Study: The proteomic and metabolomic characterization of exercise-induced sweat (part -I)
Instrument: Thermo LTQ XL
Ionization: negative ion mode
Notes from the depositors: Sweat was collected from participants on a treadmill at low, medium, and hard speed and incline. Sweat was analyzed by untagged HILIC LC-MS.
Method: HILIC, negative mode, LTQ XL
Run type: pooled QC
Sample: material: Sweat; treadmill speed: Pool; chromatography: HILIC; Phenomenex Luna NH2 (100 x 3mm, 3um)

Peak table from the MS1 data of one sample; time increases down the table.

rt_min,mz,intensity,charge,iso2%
6.61,186.830,1.9e4,-,-
6.95,115.041,1.8e4,-,-
7.51,107.025,1.9e4,-,-
8.20,128.036,1.7e4,-,-
8.24,118.052,1.8e4,-,-
8.29,109.041,1.9e4,-,-
8.61,100.961,1.7e4,-,-
8.84,107.026,1.4e4,-,-
9.04,118.052,1.9e4,-,-
9.09,118.052,1.7e4,-,-
9.13,100.961,1.9e4,-,-
9.34,107.026,1.7e4,-,-
10.03,115.041,1.6e4,-,-
10.04,174.958,1.5e4,-,-
10.04,166.016,1.7e4,-,-
10.05,111.021,1.4e4,-,-
10.31,122.037,1.9e4,-,-
10.37,111.020,1.6e4,-,-
10.50,120.057,1.9e4,-,-
10.58,111.021,1.8e4,-,-
10.79,145.052,1.8e4,-,-
10.81,129.056,1.9e4,-,-
10.88,111.021,1.9e4,-,-
10.92,108.021,1.8e4,-,-
11.13,135.031,1.8e4,-,-
11.16,138.069,1.4e4,-,-
11.17,108.021,1.9e4,-,-
11.18,146.962,1.6e4,-,-
11.19,113.000,1.2e4,-,-
11.21,125.036,1.8e4,-,-
11.36,125.036,1.6e4,-,-
11.36,101.025,1.3e4,-,-
11.40,111.021,1.9e4,-,-
11.44,135.030,1.9e4,-,-
11.55,125.036,1.7e4,-,-
11.70,114.020,1.6e4,-,-
11.77,145.052,1.9e4,-,-
11.82,122.037,1.9e4,-,-
11.82,104.036,1.8e4,-,-
11.83,125.036,1.9e4,-,-
12.11,100.961,1.7e4,-,-
12.22,140.987,1.6e4,-,-
12.27,166.015,1.6e4,-,-
12.36,166.015,1.6e4,-,-
12.48,140.987,1.8e4,-,-
13.18,115.041,1.9e4,-,-
13.54,115.040,1.8e4,-,-
15.62,186.772,1.5e4,-,-
16.35,144.993,1.7e4,-,-
